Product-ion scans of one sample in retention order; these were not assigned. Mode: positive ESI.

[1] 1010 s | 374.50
mz, Intensity [%]
59.048, 21
85.026, 14
115.110, 12
119.049, 9
129.053, 9
149.021, 26
173.150, 24
259.206, 9
293.210, 9
313.239, 8
333.205, 14
351.181, 40
352.187, 9
355.071, 9
355.227, 13
365.286, 73
366.289, 19
367.148, 98
368.155, 18
369.156, 16
371.244, 10
372.310, 100

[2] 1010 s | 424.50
mz, Intensity [%]
149.024, 21
185.121, 13
341.019, 14
369.281, 31
393.300, 14
395.297, 12
402.328, 12
403.245, 95
404.249, 26
405.105, 35
405.253, 21
409.282, 9
409.335, 14
410.327, 14
411.250, 11
413.153, 15
413.265, 10
417.334, 11
418.316, 10
419.228, 10
420.292, 13
422.331, 100

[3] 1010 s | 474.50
mz, Intensity [%]
57.033, 8
147.065, 10
157.121, 20
184.073, 18
215.166, 7
306.280, 7
337.275, 100
338.276, 30
341.019, 21
342.017, 7
343.018, 6
417.242, 6
429.086, 20
445.117, 24
446.119, 15
457.236, 11
460.281, 45
461.293, 32
462.164, 7
465.342, 43
466.343, 21
468.247, 8

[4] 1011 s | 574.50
mz, Intensity [%]
86.095, 5
104.105, 24
184.073, 14
499.222, 64
500.228, 23
501.224, 12
507.247, 5
520.341, 8
523.223, 15
524.227, 5
550.333, 5
551.334, 3
558.294, 100
559.298, 66
560.296, 39
561.300, 13
562.300, 3
566.322, 13
567.322, 7
568.339, 47
569.344, 20
570.344, 5

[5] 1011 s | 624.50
mz, Intensity [%]
557.165, 9
558.170, 5
558.296, 5
559.171, 2
606.294, 3
614.183, 13
615.186, 5
616.174, 100
617.181, 70
618.184, 22
619.186, 4

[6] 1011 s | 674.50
mz, Intensity [%]
557.166, 3
558.300, 2
610.146, 8
611.148, 2
614.187, 8
615.190, 4
616.180, 100
617.184, 57
618.185, 11
638.163, 5
652.139, 3
654.136, 23
655.136, 8
661.179, 2
672.147, 6

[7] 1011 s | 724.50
mz, Intensity [%]
558.292, 32
559.302, 10
610.143, 9
611.143, 30
612.142, 13
616.178, 39
617.186, 16
648.102, 10
654.127, 21
655.135, 100
656.135, 49
657.139, 14
673.144, 22
674.161, 11
676.117, 13
692.083, 13
701.145, 61
702.145, 30
703.150, 9
703.574, 18
707.436, 8
722.125, 10

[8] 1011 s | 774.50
mz, Intensity [%]
499.224, 16
542.320, 15
558.294, 100
559.302, 23
578.195, 10
616.177, 94
617.181, 44
618.181, 11
751.464, 19
752.464, 17
753.047, 13
753.489, 10
755.564, 10
756.558, 9
757.387, 11
758.225, 12
760.204, 17
763.509, 11
764.107, 9
766.118, 10
767.459, 11
768.045, 10

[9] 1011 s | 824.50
mz, Intensity [%]
499.226, 13
520.346, 12
542.323, 28
558.297, 100
559.299, 34
560.301, 16
577.510, 13
582.302, 19
610.146, 18
616.178, 82
617.174, 29
654.129, 38
655.140, 20
750.063, 12
766.022, 25
768.008, 17
804.447, 12
806.572, 12
814.548, 13
818.576, 19
819.583, 12
824.490, 12

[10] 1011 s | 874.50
mz, Intensity [%]
104.106, 3
499.224, 5
520.348, 4
542.324, 43
543.328, 12
544.333, 4
558.297, 100
559.299, 38
560.300, 13
561.305, 3
566.324, 4
582.296, 9
583.301, 4
614.196, 3
616.178, 27
617.183, 13
618.187, 3
851.461, 3
857.389, 3
859.468, 3
863.426, 3
870.522, 4

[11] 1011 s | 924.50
mz, Intensity [%]
520.338, 8
542.318, 19
558.299, 91
559.302, 31
560.303, 10
582.295, 27
583.293, 10
606.300, 6
614.181, 7
616.181, 100
617.184, 51
618.179, 6
638.163, 6
654.141, 11
766.018, 7
902.423, 5
908.467, 9
909.473, 9
910.502, 5
911.993, 6
915.505, 8
918.663, 5

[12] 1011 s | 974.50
mz, Intensity [%]
478.289, 8
499.221, 9
520.337, 55
521.340, 13
542.317, 26
543.326, 8
558.297, 100
559.299, 33
560.302, 13
582.293, 18
616.178, 51
617.178, 24
654.134, 21
954.361, 11
961.468, 13
964.341, 23
964.508, 7
965.334, 14
966.361, 22
968.415, 11
970.402, 13
972.916, 12

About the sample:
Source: Homo sapiens
Instrument: TripleTOF 5600+
Method: SWATH positive mode
Material: serum
Clinical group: NASH with hepatocellular carcinoma
Project: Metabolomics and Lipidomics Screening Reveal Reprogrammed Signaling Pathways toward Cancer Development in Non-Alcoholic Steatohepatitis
